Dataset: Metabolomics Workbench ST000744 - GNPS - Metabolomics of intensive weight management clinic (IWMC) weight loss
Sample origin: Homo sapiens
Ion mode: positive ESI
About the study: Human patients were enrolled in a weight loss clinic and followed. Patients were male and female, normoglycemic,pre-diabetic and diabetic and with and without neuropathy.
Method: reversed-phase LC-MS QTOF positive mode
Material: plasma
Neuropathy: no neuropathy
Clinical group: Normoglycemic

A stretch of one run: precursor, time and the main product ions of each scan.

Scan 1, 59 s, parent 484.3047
88.1130 (301)  133.0850 (22)  263.1325 (16)  265.2126 (15)  277.2182 (13)  279.2302 (25)  303.2318 (20)  319.2618 (16)  327.2029 (59)  333.2726 (20)  367.2826 (16)  371.3274 (21)  385.3539 (31)  389.3473 (43)  395.3326 (24)  403.3596 (299)  413.3431 (194)  421.3693 (56)  431.3513 (411)  449.3613 (302)  467.3713 (459)  484.3011 (999)

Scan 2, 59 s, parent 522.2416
69.0325 (12)  83.0522 (11)  88.1104 (12)  105.0711 (151)  119.0517 (56)  121.0607 (14)  244.2645 (43)  260.9916 (49)  263.0941 (22)  265.1065 (131)  337.0260 (103)  385.1595 (142)  393.0865 (368)  399.1442 (32)  449.1488 (999)  466.1720 (34)  479.2173 (18)  487.2204 (15)  487.3388 (25)  487.3824 (12)  505.2217 (942)  522.2465 (739)

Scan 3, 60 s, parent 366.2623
88.0753 (16)  88.1134 (999)  265.1472 (49)  279.0939 (59)  331.2572 (27)  348.3054 (12)  366.2658 (302)

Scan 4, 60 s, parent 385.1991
59.0638 (48)  105.0709 (70)  119.0843 (23)  130.0551 (18)  133.0654 (999)  147.0754 (28)  171.1126 (39)  218.1247 (17)  235.1359 (101)  251.1275 (573)  265.1530 (61)  324.9881 (28)  325.1698 (85)  332.2866 (18)  335.2578 (31)  350.2864 (43)  367.1917 (131)  367.3209 (38)  368.2507 (16)  368.2675 (36)  368.3021 (27)  385.1972 (228)

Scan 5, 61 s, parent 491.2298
59.0639 (126)  112.8992 (9)  120.0933 (9)  215.1432 (9)  265.1990 (13)  286.2465 (44)  357.2838 (13)  377.2676 (12)  403.3512 (24)  427.3589 (8)  431.2190 (29)  431.2586 (13)  432.2204 (84)  437.3607 (42)  438.3588 (8)  445.3575 (17)  455.3300 (22)  455.3631 (30)  473.3279 (13)  473.3596 (109)  474.3894 (18)  491.2332 (999)

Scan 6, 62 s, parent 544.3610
88.0804 (57)  88.1132 (999)  104.1086 (101)  119.0854 (56)  129.1023 (64)  184.0724 (434)  185.0762 (100)  186.0771 (126)  457.2863 (214)  526.3184 (175)  526.3492 (47)  527.4017 (98)

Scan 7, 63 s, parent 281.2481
57.0720 (40)  81.0703 (23)  95.0847 (25)  107.0831 (38)  109.1018 (31)  121.0267 (48)  122.0327 (32)  123.0344 (42)  123.1195 (40)  133.0631 (47)  135.0804 (48)  149.0217 (577)  150.0262 (768)  151.0268 (999)  175.1443 (25)  205.0808 (43)  206.0867 (70)  207.0902 (198)  207.1661 (21)  235.2371 (23)  245.2236 (33)  263.2387 (53)

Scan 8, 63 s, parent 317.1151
71.0876 (11)  109.0972 (7)  110.1040 (7)  134.1010 (7)  141.1272 (9)  142.1259 (8)  166.1284 (8)  168.1447 (8)  176.1535 (7)  196.9541 (17)  245.2295 (8)  246.2280 (30)  254.2525 (19)  256.9665 (32)  257.9694 (9)  264.2425 (39)  281.2509 (19)  282.2524 (262)  299.2412 (7)  299.2532 (11)  300.2604 (158)  317.1147 (999)

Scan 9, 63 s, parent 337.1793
59.0626 (999)  117.0687 (17)  119.0835 (11)  119.0961 (11)  133.0659 (161)  144.0938 (11)  159.1145 (55)  187.1095 (85)  201.0485 (22)  216.9535 (13)  254.1525 (11)  265.1413 (11)  279.0956 (72)  301.2563 (12)  302.2193 (15)  319.2693 (32)

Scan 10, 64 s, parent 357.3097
57.0695 (64)  59.0630 (999)  88.1111 (80)  119.0866 (93)  129.0671 (72)  130.0711 (138)  131.0846 (65)  189.1279 (78)  227.0446 (318)  228.0444 (86)  228.0581 (150)  235.1450 (87)  256.9640 (427)  283.1083 (521)  284.1136 (569)  296.9562 (147)  297.2540 (98)  322.2638 (178)  339.2775 (78)  340.1729 (919)  340.3614 (275)  341.0894 (419)

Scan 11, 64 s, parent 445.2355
59.0627 (155)  88.1110 (11)  119.0845 (22)  147.1142 (8)  263.2380 (8)  265.1427 (17)  282.2479 (13)  325.1836 (14)  363.2146 (7)  364.3253 (14)  378.3150 (13)  387.1410 (13)  392.3081 (10)  392.3274 (8)  399.3283 (12)  410.3081 (20)  427.3393 (12)  428.2079 (35)  428.2290 (18)  428.3175 (13)  428.3350 (8)  445.2338 (999)

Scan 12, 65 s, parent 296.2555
57.0723 (17)  121.0299 (28)  149.0234 (999)  205.0850 (176)  223.0964 (12)  279.1582 (263)  296.2542 (88)

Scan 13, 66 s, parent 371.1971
59.0630 (683)  88.1145 (14)  111.0423 (14)  119.0865 (22)  133.0686 (24)  142.0818 (15)  155.0903 (45)  157.0999 (44)  159.1273 (29)  185.1311 (67)  203.1424 (26)  221.1553 (40)  268.2732 (21)  287.1790 (17)  311.1634 (14)  311.1895 (45)  353.2096 (14)  353.2653 (14)  353.2958 (19)  353.3475 (63)  354.3432 (15)  371.1951 (999)

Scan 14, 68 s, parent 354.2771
59.0589 (34)  88.1121 (999)  103.0710 (51)  133.0635 (45)  157.0953 (28)  159.1158 (42)  253.1539 (89)  265.2074 (73)  276.1803 (19)  290.2648 (19)  295.2068 (77)  319.2622 (50)  337.1861 (370)  337.2496 (82)  337.2827 (257)  354.2812 (974)

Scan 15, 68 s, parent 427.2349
59.0626 (139)  89.1149 (14)  105.0273 (11)  119.0878 (80)  133.0628 (25)  262.9882 (18)  263.2332 (18)  323.0182 (10)  369.2442 (28)  383.1698 (29)  409.3490 (29)  410.2877 (22)  427.2398 (999)

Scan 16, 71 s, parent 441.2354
59.0627 (197)  89.0586 (48)  119.0866 (144)  133.0651 (61)  133.0899 (37)  134.0670 (55)  177.1195 (60)  274.1509 (32)  284.1772 (64)  284.1843 (40)  348.7334 (27)  359.2005 (82)  377.3408 (92)  377.3606 (37)  380.9604 (28)  387.3324 (85)  405.3414 (212)  423.3461 (89)  423.3693 (59)  424.3335 (492)  424.3838 (30)  441.2333 (999)

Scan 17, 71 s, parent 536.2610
105.0698 (138)  133.0647 (65)  279.1226 (109)  337.0198 (41)  337.0339 (40)  339.2414 (82)  340.2469 (33)  393.0821 (109)  399.1829 (157)  405.3039 (55)  413.1774 (42)  449.1495 (104)  460.1825 (70)  465.3748 (56)  478.1893 (93)  483.3696 (73)  501.3882 (167)  501.4102 (78)  519.2391 (999)  519.3813 (32)  519.4116 (102)  536.2604 (531)

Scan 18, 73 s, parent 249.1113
67.0574 (11)  69.0372 (33)  77.0395 (17)  79.0565 (41)  99.0460 (42)  103.0568 (54)  104.9965 (13)  105.0715 (137)  107.0850 (22)  119.0866 (34)  128.0623 (11)  131.0895 (30)  133.0650 (999)  143.0314 (12)  143.0838 (12)  151.0754 (66)  166.1335 (30)  219.1201 (44)  220.1216 (15)  231.1002 (76)  234.1403 (10)  249.1122 (392)

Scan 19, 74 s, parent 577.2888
59.0632 (92)  419.1815 (36)  517.1836 (25)  559.3655 (21)  559.4022 (21)  560.3925 (5)  577.2895 (999)

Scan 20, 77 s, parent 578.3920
104.1084 (18)  184.0730 (120)  451.1628 (19)  502.3274 (59)  520.3397 (999)  561.2707 (14)  578.3932 (198)

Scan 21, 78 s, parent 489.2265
59.0627 (209)  103.0868 (7)  119.0865 (42)  120.0892 (24)  135.0767 (8)  136.0828 (6)  301.1485 (7)  382.8933 (8)  407.1700 (8)  415.2085 (24)  416.1913 (9)  416.2184 (85)  416.2438 (11)  418.3675 (11)  431.1782 (32)  454.4045 (9)  472.2783 (141)  472.3584 (7)  489.2258 (999)

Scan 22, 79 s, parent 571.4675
59.0627 (112)  86.0967 (37)  104.1085 (114)  184.0726 (999)  185.0748 (338)  186.0728 (34)  186.0865 (37)  510.2108 (101)  553.3022 (164)  553.3488 (376)  571.4637 (981)

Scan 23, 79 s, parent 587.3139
59.0616 (49)  89.0645 (40)  90.0606 (8)  133.0844 (58)  177.1197 (70)  178.1091 (11)  309.1987 (52)  415.2217 (34)  415.2584 (102)  416.2507 (76)  416.2690 (17)  569.3607 (40)  570.2872 (20)  570.4253 (208)  587.3070 (999)

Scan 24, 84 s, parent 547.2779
59.0624 (88)  104.1088 (16)  119.0861 (29)  184.0738 (367)  185.0762 (93)  186.0765 (15)  279.1205 (12)  292.2357 (14)  383.1350 (14)  404.2316 (27)  486.2144 (13)  529.3522 (74)  530.2546 (23)  530.2734 (18)  530.3776 (159)  545.6344 (16)  547.2799 (999)

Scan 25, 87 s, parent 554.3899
184.0727 (296)  413.2700 (17)  478.3285 (32)  496.3387 (999)  501.3908 (19)  519.4028 (54)  537.4141 (46)  554.3929 (244)

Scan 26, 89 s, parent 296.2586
121.0280 (33)  149.0235 (999)  205.0857 (175)  279.1597 (187)  296.2593 (45)

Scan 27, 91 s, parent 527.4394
59.0625 (212)  104.1093 (7)  113.0997 (10)  184.0712 (37)  219.1809 (14)  386.2750 (14)  459.2440 (20)  467.1326 (10)  467.2699 (26)  469.3301 (5)  502.3235 (5)  510.3122 (39)  510.3341 (38)  510.4053 (43)  519.3193 (16)  527.4432 (999)

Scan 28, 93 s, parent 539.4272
147.1158 (28)  185.1397 (31)  223.1708 (40)  261.1078 (41)  279.2351 (57)  307.2569 (51)  319.2581 (32)  345.2837 (42)  361.2898 (43)  391.3123 (30)  391.3553 (103)  393.3734 (57)  405.3724 (77)  467.3891 (81)  467.4138 (47)  485.3943 (47)  503.4090 (438)  504.3989 (52)  504.4271 (79)  521.4230 (999)  522.4242 (203)  539.4305 (719)

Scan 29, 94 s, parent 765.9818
104.1064 (21)  459.2491 (194)  460.2547 (29)  518.3194 (999)  519.3287 (102)  534.2690 (12)  534.2938 (21)  749.5256 (14)  765.9886 (260)

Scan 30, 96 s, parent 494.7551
184.0717 (915)  229.0092 (484)  284.1615 (347)  375.1778 (952)  375.1963 (343)  431.3860 (237)  435.1613 (286)  435.1953 (846)  436.1599 (239)  440.3586 (288)  441.3536 (456)  453.1901 (596)  458.3702 (783)  459.3247 (245)  459.3564 (588)  476.3141 (299)  476.3737 (736)  477.2094 (437)  477.3625 (337)  477.3893 (999)  478.2105 (775)  478.3311 (650)
